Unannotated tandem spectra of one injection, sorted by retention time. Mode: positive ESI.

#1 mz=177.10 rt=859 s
65.0378 13
91.0580 46
94.8971 27
107.0873 12
116.0636 9
131.0851 14
135.9199 19
135.9328 28
149.0270 100

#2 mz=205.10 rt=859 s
77.0406 4
107.0881 5
121.0344 7
123.0823 100
131.0859 5
143.0849 20
149.0258 82
176.0639 6

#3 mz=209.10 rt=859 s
69.0705 51
85.0659 37
91.0529 19
107.0391 21
121.0966 22
135.1106 71
137.0611 95
152.0808 100

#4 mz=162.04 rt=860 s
57.9359 9
70.0680 8
73.0282 100
116.0587 13
116.0716 59
146.0940 33
147.1034 27

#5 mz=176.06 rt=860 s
134.0935 100
146.0942 52

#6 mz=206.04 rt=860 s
73.0256 56
79.0568 23
123.0796 29
149.0228 96
160.0978 100

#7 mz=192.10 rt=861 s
77.0416 46
91.0513 100

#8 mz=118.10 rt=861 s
58.0645 100
59.0692 38
59.9296 31
61.9277 24
76.9307 5

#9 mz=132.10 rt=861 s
61.9274 41
62.9286 100
103.9538 70

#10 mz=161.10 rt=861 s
133.0592 50
133.0682 100

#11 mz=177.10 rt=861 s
79.0599 72
91.0587 19
149.0222 100

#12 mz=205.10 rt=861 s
57.0700 4
67.0550 7
123.0780 56
149.0241 100

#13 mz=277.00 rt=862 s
57.0688 21
86.0972 23
102.0902 35
181.0519 18
181.9263 27
209.9313 75
223.9954 30
239.9899 35
240.0990 37
240.9971 26
242.0085 16
254.9534 19
256.0239 100
269.0046 35

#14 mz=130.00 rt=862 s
59.9280 100

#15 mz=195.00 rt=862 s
77.0371 34
89.0588 6
95.0460 47
121.0254 67
149.0592 63
152.0640 8
163.0698 29
167.0743 100

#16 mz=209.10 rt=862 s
57.0713 100
152.0814 54
165.0652 57

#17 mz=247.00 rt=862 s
247.1264 100
247.2385 33

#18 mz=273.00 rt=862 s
273.1777 100
273.1871 80

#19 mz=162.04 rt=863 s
70.0650 36
73.0300 100

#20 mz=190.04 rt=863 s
190.1526 100

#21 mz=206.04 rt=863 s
150.0332 100

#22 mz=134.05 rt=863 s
64.9274 100

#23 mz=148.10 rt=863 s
148.0872 100

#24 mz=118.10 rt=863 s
58.0654 100
59.0714 12
59.9297 4

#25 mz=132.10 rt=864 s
61.9283 7
62.9287 100

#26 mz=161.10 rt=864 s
51.0254 100

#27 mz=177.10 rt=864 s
51.0249 39
65.0384 22
149.0269 100

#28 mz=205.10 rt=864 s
65.0389 20
77.0483 7
121.0264 9
123.0822 100
149.0191 20

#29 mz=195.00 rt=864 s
65.0369 6
77.0372 26
77.0477 9
95.0482 100
121.0256 57
149.0538 51

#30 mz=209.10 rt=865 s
209.1529 100

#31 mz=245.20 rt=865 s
227.1806 100

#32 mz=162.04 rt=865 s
70.0632 10
73.0276 100
116.0716 83

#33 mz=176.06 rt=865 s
130.0613 100
149.1061 27

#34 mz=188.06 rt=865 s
59.9346 100

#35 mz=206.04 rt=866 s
149.0208 100

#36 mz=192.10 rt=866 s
192.1363 100

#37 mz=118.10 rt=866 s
58.0653 100
59.0737 20
59.9285 15
61.9266 13
76.9333 13

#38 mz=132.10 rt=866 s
62.9287 100
103.9551 23

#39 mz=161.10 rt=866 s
91.0545 79
105.0703 95
118.0417 67
131.0444 71
133.0956 48
146.0832 100

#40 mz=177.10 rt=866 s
77.0380 45
81.0686 18
91.0569 68
94.8960 55
95.0831 30
121.0232 34
135.9253 72
149.0196 100

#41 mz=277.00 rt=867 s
57.0704 15
102.0899 19
181.9300 17
184.0748 18
196.9495 12
208.9243 13
209.9328 42
223.9984 24
239.2429 13
239.9902 44
240.1003 34
254.9556 14
256.0239 100
269.0073 44

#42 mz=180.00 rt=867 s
73.0295 90
91.0485 100

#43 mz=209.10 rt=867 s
67.0492 27
77.0396 14
107.0887 67
132.9022 56
137.0516 57
152.0820 100

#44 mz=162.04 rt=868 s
57.9317 3
70.0634 22
72.0406 5
73.0279 100
98.9584 6
116.0682 54
116.0849 17
146.0932 5

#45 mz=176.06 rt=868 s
176.1364 100

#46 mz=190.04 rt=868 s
190.1562 100

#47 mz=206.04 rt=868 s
73.0306 9
123.0763 100
124.0827 11

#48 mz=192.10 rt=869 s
73.0294 34
98.9619 39
118.0638 100
122.0658 44

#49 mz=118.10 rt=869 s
56.0476 3
58.0648 100
59.0722 28
59.9292 19
61.9315 3
72.9335 9
76.9318 20

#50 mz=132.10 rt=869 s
61.9272 11
62.9282 100
89.9426 11
102.9621 12
103.9544 43

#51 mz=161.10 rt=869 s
79.0541 18
105.0694 48
133.1077 36
146.0828 100

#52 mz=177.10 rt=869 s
59.9301 10
65.0401 63
77.0334 6
91.0564 74
94.8986 56
100.9592 27
115.0548 7
121.0635 7
121.1026 11
133.0629 31
135.9273 55
149.0211 100
159.0809 34

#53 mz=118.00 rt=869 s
55.9332 4
58.0639 100
59.0713 24
59.0788 7
59.9295 40
61.9282 15
72.9371 7
76.9316 29
76.9442 4
89.9386 6

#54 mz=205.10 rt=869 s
67.0537 3
91.0517 4
123.0800 100
149.0206 16
149.0322 5
172.1326 8

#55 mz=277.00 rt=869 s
57.0691 30
95.0849 23
104.1051 24
133.0971 31
181.9270 22
184.0694 27
209.9298 81
235.1702 26
239.9909 81
240.0968 39
240.9934 49
256.0211 100
259.1227 48
269.0100 79

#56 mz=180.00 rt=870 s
97.9371 84
138.9218 100
138.9676 67

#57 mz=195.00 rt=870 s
55.0544 4
65.0394 20
77.0392 62
79.0553 7
93.0341 9
95.0495 100
121.0286 84
121.1023 7
123.0761 4
135.0420 9
135.1150 7
149.0557 48
163.0758 13
167.0716 99

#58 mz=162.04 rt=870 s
57.9358 26
70.0584 5
70.0649 15
72.0424 8
73.0290 100
88.0702 12
99.9635 24
115.9663 15
116.0670 59
146.0910 42

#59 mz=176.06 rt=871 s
92.9023 83
134.9338 100
146.0894 78

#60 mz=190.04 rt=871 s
74.9386 30
103.9542 71
131.9028 100

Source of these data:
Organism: Mus musculus
Acquired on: ABI Sciex 5600 TripleTOF
Material: serum
Genotype: Ahr heterozygous (Ahr+/-)
Treatment: none (chow diet)
This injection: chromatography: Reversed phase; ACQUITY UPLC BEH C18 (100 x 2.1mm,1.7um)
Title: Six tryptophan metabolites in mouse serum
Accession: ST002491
